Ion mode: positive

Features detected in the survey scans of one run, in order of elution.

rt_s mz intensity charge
404 141.961 4.8e1 -
405 115.965 1.9e1 -
405 184.978 1.2e1 -
406 186.957 3.7e1 -
406 182.984 1.3e1 -
406 128.952 5.2e1 -
407 110.018 2.1e1 -
407 102.093 1.1e1 -
408 100.511 1.7e1 -
409 130.012 2.0e1 -
409 169.981 1.8e1 -
409 171.993 1.5e1 -
409 117.965 1.2e1 -
410 130.008 2.6e1 -
410 128.954 4.9e1 -
411 130.967 6.3e1 -
412 169.976 1.9e1 -
413 128.951 5.3e1 -
413 182.985 1.2e1 -
415 102.020 1.4e1 -
416 115.966 1.5e1 -
419 130.011 1.6e1 -
419 186.958 4.1e1 -
419 111.985 2.2e1 -
419 114.976 1.5e1 -
420 581.290 1.9e1 -
420 652.215 2.0e1 -
421 557.156 6.7e1 -
421 158.002 2.8e1 -
422 186.955 3.5e1 -
422 877.249 1.8e1 -
422 809.226 1.2e1 -
423 143.960 1.4e1 -
423 112.015 3.5e1 -
424 169.977 1.4e1 -
424 128.953 6.7e1 -
424 115.968 1.9e1 -
425 154.992 2.4e1 -
425 115.964 1.6e1 -
425 100.508 1.9e1 -
426 714.059 5.5e1 -
426 111.983 2.1e1 -
426 159.970 1.4e1 -
426 171.996 1.2e1 -
427 141.958 3.8e1 -
428 529.159 5.7e1 -
429 475.340 1.6e1 -
429 194.579 1.2e1 -
430 307.086 6.3e1 -
430 135.118 4.7e1 -
430 133.099 4.7e1 -
430 706.364 3.8e1 -
430 301.068 3.7e1 -
430 239.179 3.1e1 -
430 424.146 2.4e1 -
430 1103.485 1.6e1 -
430 125.096 1.6e1 -
430 361.276 1.3e1 -
430 1091.492 6.9e1 1
430 709.377 6.5e1 -
430 346.256 5.8e1 -
430 692.357 4.4e1 -
430 775.270 2.9e1 -
430 107.085 2.4e1 -
431 196.143 5.5e1 -
431 387.149 5.0e1 -
431 267.069 4.9e1 -
431 1063.544 2.7e1 -
431 558.153 2.3e1 -
431 362.146 1.9e1 -
433 100.508 1.9e1 -
434 130.967 6.2e1 -
434 110.018 2.9e1 -
434 661.283 5.6e1 -
434 171.989 1.4e1 -
435 662.277 2.0e1 -
436 137.132 1.8e1 -
437 154.992 1.8e1 -
437 102.013 1.3e1 -
437 102.092 1.1e1 -
438 112.017 3.0e1 -
438 141.962 5.1e1 -
439 331.082 3.2e1 -
443 226.180 3.4e1 -
443 158.004 3.3e1 -
443 186.958 4.5e1 -
444 141.961 5.3e1 -
444 112.017 3.6e1 -
445 112.959 1.4e1 -
445 111.982 2.7e1 -
445 169.977 1.8e1 -
446 115.965 2.1e1 -
446 145.932 1.3e1 -
447 1463.872 1.1e1 -
447 130.968 6.2e1 -
447 113.964 6.1e1 -
448 182.985 1.1e1 -
449 241.880 1.1e1 -
450 111.985 2.4e1 -
451 112.014 3.3e1 -
